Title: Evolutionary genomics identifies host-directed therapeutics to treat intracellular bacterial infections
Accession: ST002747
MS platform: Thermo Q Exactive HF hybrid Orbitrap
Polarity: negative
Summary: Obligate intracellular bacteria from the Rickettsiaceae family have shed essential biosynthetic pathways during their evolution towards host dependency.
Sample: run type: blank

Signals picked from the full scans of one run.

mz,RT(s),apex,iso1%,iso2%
308.9982,76,1.9e5,-,-
273.9673,76,1.9e5,-,-
223.0280,76,1.8e5,-,-
273.0169,76,1.7e5,-,-
223.0200,76,1.1e5,-,-
289.0114,76,9.9e4,-,-
143.0713,76,9.9e4,-,-
296.9982,76,8.4e4,-,-
319.0021,76,8.3e4,-,-
224.9993,76,8.3e4,-,-
250.9949,76,7.9e4,-,-
128.9595,76,7.5e4,-,-
336.9932,76,6.7e4,-,-
255.1239,76,6.6e4,-,-
367.0029,76,6.3e4,-,-
317.0061,76,6.2e4,-,-
381.0187,76,6.2e4,-,-
303.0077,76,6.0e4,-,-
371.0148,76,5.5e4,-,-
435.0083,76,5.3e4,-,-
81.5474,76,5.3e4,-,-
315.0079,76,5.0e4,-,-
234.1580,76,4.9e4,-,-
237.0802,76,4.8e4,-,-
413.0251,76,4.8e4,-,-
331.0022,76,4.8e4,-,-
310.9963,76,4.8e4,-,-
217.1080,76,4.7e4,-,-
637.3608,76,5.8e5,46,-
209.0042,76,2.4e5,-,-
269.1394,76,1.1e5,-,-
190.9936,76,8.3e4,-,-
255.0261,76,8.2e4,-,-
180.9893,76,7.5e4,-,-
239.0148,76,6.2e4,-,-
431.0153,76,5.8e4,-,-
334.9970,76,5.3e4,-,-
349.0126,76,5.0e4,-,-
129.0193,76,4.7e4,-,-
272.9803,76,4.7e4,-,-
359.8942,77,2.4e5,-,-
134.0067,77,1.5e5,-,-
112.6477,77,2.0e5,-,-
355.0027,77,1.0e5,-,-
258.9158,78,5.5e5,-,-
404.8818,78,4.4e5,-,-
158.9911,78,3.7e5,-,-
318.8716,78,3.5e5,-,-
115.0400,78,2.6e5,-,-
321.1742,78,2.5e5,-,-
98.7231,78,2.1e5,-,-
183.0074,78,1.3e5,-,-
180.9730,78,1.1e5,-,-
437.0066,78,9.0e4,-,-
183.0123,78,5.6e5,-,-
623.3449,78,5.4e5,-,-
593.0742,78,3.9e5,-,-
624.3484,78,3.7e5,-,-
425.1618,78,3.3e5,-,-
77.7940,78,2.9e5,-,-
210.8840,78,2.9e5,-,-
283.1104,78,2.8e5,-,-
290.8986,78,2.8e5,-,-
406.8803,78,2.6e5,-,-
411.1458,78,2.0e5,-,-
312.2732,78,1.2e5,-,-
215.1289,79,4.9e5,-,-
299.9191,79,3.3e5,-,-
77.7926,79,3.0e5,-,-
74.2900,79,2.0e5,-,-
212.8818,79,1.4e5,-,-
525.0864,79,1.3e5,-,-
123.0087,79,1.1e5,-,-
404.8464,79,9.3e4,-,-
337.0120,79,8.3e4,-,-
239.0959,79,5.2e5,-,-
265.8773,79,3.7e5,-,-
595.3138,79,3.7e5,-,-
255.1604,79,2.8e5,-,-
74.2887,79,2.4e5,-,-
144.9234,79,1.7e5,-,-
341.0043,79,1.7e5,-,-
281.1427,79,1.6e5,-,-
128.0352,79,1.4e5,-,-
99.0088,79,9.9e4,-,-
443.0835,79,4.7e5,-,-
292.8964,79,2.6e5,-,-
337.1844,79,2.3e5,-,-
287.1501,79,1.9e5,-,-
239.0837,79,1.8e5,-,-
238.8582,79,1.4e5,-,-
223.0199,79,1.1e5,-,-
244.9854,79,1.1e5,-,-
141.0557,79,1.0e5,-,-
176.9980,80,4.9e5,-,-
283.1374,80,4.4e5,-,-
93.0346,80,3.8e5,-,-
187.8609,80,2.4e5,-,-
244.0133,80,2.3e5,-,-
214.8799,80,2.1e5,-,-
92.9958,80,1.7e5,-,-
255.1240,80,1.4e5,-,-
116.9285,80,1.3e5,-,-
386.8415,80,1.3e5,-,-
241.8990,80,1.0e5,-,-
216.8770,80,9.0e4,-,-
160.8420,80,8.8e4,-,-
334.8637,80,5.8e4,-,-
353.0050,80,5.4e4,-,-
323.1688,80,4.9e5,19,-
223.0646,80,2.8e5,-,-
193.0870,80,2.8e5,-,-
194.9885,80,2.6e5,-,-
249.0804,80,1.5e5,-,-
258.9685,80,1.3e5,-,-
283.1552,80,1.1e5,-,-
180.8997,80,8.3e4,-,-
233.9303,80,7.5e4,-,-
211.0002,80,5.3e4,-,-
320.9985,80,5.1e4,-,-
321.0175,80,5.0e4,-,-
300.9921,80,4.8e4,-,-
90.9883,81,2.0e5,-,-
132.8677,81,1.2e5,-,-
205.0869,81,1.1e5,-,-
134.8651,81,1.0e5,-,-
127.0400,81,7.2e4,-,-
307.0021,81,7.2e4,-,-
257.0055,81,6.0e4,-,-
271.1553,81,5.9e4,-,-
271.0014,81,5.9e4,-,-
237.0438,81,5.2e4,-,-
387.0095,81,5.2e4,-,-
293.1771,81,5.0e4,-,-
329.0056,81,4.8e4,-,-
288.9923,81,4.7e4,-,-
228.1605,81,5.5e5,-,-
295.1375,81,4.3e5,-,-
99.0452,81,2.8e5,-,-
215.9819,81,2.0e5,-,-
321.1742,81,1.7e5,-,-
205.0295,81,7.7e4,-,-
188.9979,81,7.4e4,-,-
321.1538,81,6.9e4,-,-
143.0713,82,4.6e5,-,-
215.0925,82,3.5e5,-,-
296.0364,82,2.0e5,-,-
273.1345,82,1.7e5,-,-
257.1396,82,1.5e5,-,-
179.0350,82,1.4e5,-,-
189.0769,82,9.6e4,-,-
269.1394,82,9.1e4,-,-
307.1377,82,8.5e4,-,-
175.0611,82,7.5e4,-,-
245.1759,82,6.6e4,-,-
243.0873,82,6.0e4,-,-
334.9969,82,5.7e4,-,-
273.0982,82,5.5e4,-,-
333.0182,82,5.4e4,-,-
383.0150,82,5.3e4,-,-
117.0557,82,5.0e5,-,-
214.1449,82,4.7e5,-,-
121.0294,82,4.7e5,-,-
197.0491,82,3.7e5,-,-
201.0768,82,3.0e5,-,-
199.0976,82,3.0e5,-,-
227.1289,82,2.6e5,-,-
225.0076,82,2.4e5,-,-
71.0138,82,2.2e5,-,-
229.1081,82,2.1e5,-,-
200.1292,82,2.0e5,-,-
112.9992,82,1.9e5,-,-
191.0136,82,1.9e5,-,-
243.1237,82,1.9e5,-,-
125.0971,82,1.4e5,-,-
164.0354,82,1.4e5,-,-
245.1031,82,1.4e5,-,-
259.1187,82,1.3e5,-,-
231.1601,82,1.3e5,-,-
213.1132,82,1.3e5,-,-
241.1084,82,1.3e5,-,-
341.1793,82,1.2e5,-,-
327.1638,82,1.2e5,-,-
111.0816,82,1.1e5,-,-
349.0129,82,1.0e5,-,-
381.0191,82,1.0e5,-,-
221.0818,82,9.8e4,-,-
317.0067,82,9.4e4,-,-
273.0071,82,9.1e4,-,-
305.0061,82,8.5e4,-,-
183.0333,82,8.0e4,-,-
331.0224,82,7.8e4,-,-
199.0613,82,7.8e4,-,-
363.0286,82,7.7e4,-,-
413.0254,82,7.7e4,-,-
275.1504,82,7.5e4,-,-
257.1032,82,7.0e4,-,-
341.1605,82,6.8e4,-,-
295.1221,82,6.7e4,-,-
271.1189,82,6.7e4,-,-
211.0976,82,6.3e4,-,-
239.1290,82,6.3e4,-,-
269.0056,82,6.2e4,-,-
497.0076,82,6.1e4,-,-
239.0151,82,6.1e4,-,-
369.0185,82,6.1e4,-,-
225.0804,82,5.6e4,-,-
284.9994,82,5.5e4,-,-
281.0047,82,5.5e4,-,-
331.0024,82,5.2e4,-,-
301.1659,82,4.7e4,-,-
159.0074,82,5.7e5,-,-
185.0819,82,5.0e5,-,-
189.1132,82,4.5e5,-,-
167.9795,82,4.0e5,-,-
261.1344,82,3.7e5,-,-
185.0277,82,3.1e5,-,-
141.0169,82,2.8e5,-,-
249.1532,82,2.7e5,-,-
142.9961,82,2.3e5,-,-
124.9913,82,2.2e5,-,-
241.1447,82,2.2e5,-,-
247.1187,82,2.2e5,-,-
269.1313,82,2.1e5,-,-
199.0069,82,1.9e5,-,-
203.1289,82,1.8e5,-,-
481.0129,82,1.7e5,-,-
253.0752,82,1.7e5,-,-
463.0227,82,1.4e5,-,-
197.0819,82,1.3e5,-,-
495.0292,82,1.3e5,-,-
79.9574,82,1.3e5,-,-
513.0190,82,1.3e5,-,-
665.3562,82,1.1e5,-,-
155.0714,82,1.1e5,-,-
217.1446,82,1.0e5,-,-
477.0382,82,1.0e5,-,-
255.0890,82,1.0e5,-,-
545.0264,82,9.8e4,-,-
251.0593,82,9.8e4,-,-
399.0096,82,9.7e4,-,-
217.1081,82,9.5e4,-,-
259.0824,82,9.0e4,-,-
289.0239,82,8.9e4,-,-
466.9975,82,8.8e4,-,-
445.0316,82,8.8e4,-,-
299.0158,82,8.7e4,-,-
367.0033,82,8.7e4,-,-
164.0165,82,8.6e4,-,-
427.0045,82,8.5e4,-,-
245.1395,82,8.3e4,-,-
384.9943,82,8.3e4,-,-
211.0281,82,8.3e4,-,-
231.0874,82,7.8e4,-,-
286.9962,82,7.4e4,-,-
231.1238,82,7.3e4,-,-
239.0595,82,6.8e4,-,-
461.0070,82,6.7e4,-,-
434.9910,82,6.6e4,-,-
287.1137,82,6.6e4,-,-
429.0184,82,6.6e4,-,-
415.0040,82,6.5e4,-,-
254.9899,82,6.5e4,-,-
459.0112,82,6.5e4,-,-
336.9931,82,6.4e4,-,-
411.0096,82,6.4e4,-,-
289.1295,82,6.3e4,-,-
443.0161,82,6.3e4,-,-
301.0118,82,6.2e4,-,-
131.0350,82,6.1e4,-,-
382.9979,82,5.9e4,-,-
479.0165,82,5.9e4,-,-
379.0025,82,5.9e4,-,-
346.9970,82,5.5e4,-,-
493.0132,82,5.2e4,-,-
432.9949,82,5.1e4,-,-
331.1766,82,4.9e4,-,-
439.0035,82,4.9e4,-,-
525.0198,82,4.8e4,-,-
409.0126,82,4.6e4,-,-
175.0023,82,4.6e4,-,-
776.5458,83,5.5e5,46,17
804.5769,83,4.8e5,46,-
172.0979,83,4.1e5,-,-
332.1741,83,3.9e5,44,-
740.5481,83,3.2e5,36,-
802.5616,83,3.0e5,44,-
830.5932,83,1.7e5,56,-
325.1663,83,1.7e5,-,-
449.0069,83,1.5e5,-,-
797.6059,83,1.5e5,-,-
417.0006,83,1.4e5,-,-
774.5303,83,1.4e5,52,-
431.0161,83,1.3e5,-,-
318.0471,83,1.1e5,-,-
828.5759,83,7.9e4,-,-
722.5135,83,7.2e4,-,-
236.9992,83,5.8e4,-,-
491.0171,83,5.7e4,-,-
361.0118,83,5.6e4,-,-
241.0722,83,5.5e4,-,-
109.0295,83,5.0e4,-,-
403.0212,83,4.9e4,-,-
762.5661,83,6.3e4,-,-
750.5306,83,5.8e4,-,-
447.1346,84,5.5e5,19,-
248.0801,84,3.0e5,26,-
766.5404,84,7.0e4,-,-
190.8807,84,8.4e4,-,-
87.9254,84,1.1e5,-,-
334.8635,84,9.3e4,-,-
98.9068,84,6.1e4,-,-
88.0040,84,5.2e4,-,-
170.0839,84,5.1e4,-,-
210.8840,84,5.0e4,-,-
362.8756,85,8.7e4,-,-
338.8594,85,6.8e4,-,-
103.9201,85,6.8e4,-,-
159.8868,85,6.5e4,-,-
94.9950,85,5.2e5,-,-
224.9088,85,4.8e5,-,-
335.8621,85,7.8e4,-,-
161.0568,85,5.5e4,-,-
187.9288,85,5.4e4,-,-
189.9316,86,3.3e5,14,22
140.9860,86,2.1e5,-,-
353.8489,86,1.5e5,-,-
135.0106,86,1.1e5,-,-
136.8631,86,1.1e5,-,-
190.8779,86,7.2e4,-,-
403.8315,86,7.1e4,-,-
385.8450,86,6.4e4,-,-
89.0052,86,5.4e4,-,-
386.8414,86,5.3e5,-,-
132.8678,86,4.2e5,-,-
197.8898,86,2.3e5,-,-
168.8870,86,1.5e5,-,-
163.9287,86,1.2e5,-,-
192.9285,86,1.2e5,-,-
195.9059,86,1.1e5,-,-
192.9331,86,6.7e4,-,-
497.1676,86,6.1e4,-,-
326.8301,86,5.3e4,-,-
240.9024,86,5.1e4,-,-
170.8842,86,5.1e4,-,-
109.0106,86,4.7e4,-,-
216.8770,87,3.9e5,-,-
145.9417,87,1.3e5,-,-
211.0183,87,1.0e5,-,-
134.0472,87,9.6e4,-,-
136.9097,87,9.3e4,-,-
113.0086,87,8.3e4,-,-
190.9790,87,7.8e4,-,-
212.8851,87,7.7e4,-,-
199.8868,87,7.4e4,-,-
337.8614,87,6.7e4,-,-
388.8413,87,6.2e4,-,-
243.8990,87,5.4e4,-,-
134.8651,87,2.8e5,-,-
196.9105,87,2.6e5,-,-
340.8357,87,1.9e5,14,-
292.8964,87,1.3e5,-,-
482.7893,87,1.1e5,-,-
265.8773,87,1.1e5,-,-
147.9391,87,7.1e4,-,-
194.9242,87,6.1e4,-,-
122.8941,87,5.7e4,-,-
308.8640,87,5.6e4,-,-
387.8423,87,7.8e4,-,-
172.9579,87,6.2e4,-,-
240.9109,87,3.5e5,-,-
213.0783,87,9.5e4,-,-
307.8560,87,8.7e4,-,-
190.9764,87,8.5e4,-,-
384.8461,87,7.5e4,-,-
197.9631,87,5.0e4,-,-
258.9159,88,1.9e5,-,-
98.0248,88,1.2e5,-,-
207.9309,88,7.5e4,-,-
100.0374,88,6.1e4,-,-
271.1665,88,5.4e4,-,-
165.0226,88,9.0e4,-,-
141.8680,88,7.7e4,-,-
182.8966,88,6.6e4,-,-
486.7664,88,1.0e5,-,-
349.8672,88,9.5e4,-,-
376.8126,88,8.2e4,-,-
275.9060,88,7.2e4,-,-
189.8581,88,4.6e5,-,-
83.0364,88,1.9e5,-,-
140.9861,89,2.5e5,-,-
191.8552,89,7.6e4,-,-
185.8656,89,4.9e4,-,-
213.9639,90,4.8e4,-,-
180.8996,90,2.3e5,-,-
68.9957,91,4.0e5,-,-
160.8419,91,1.6e5,-,-
162.8391,91,1.4e5,-,-
170.8708,91,6.2e4,-,-
190.9788,91,4.7e4,-,-
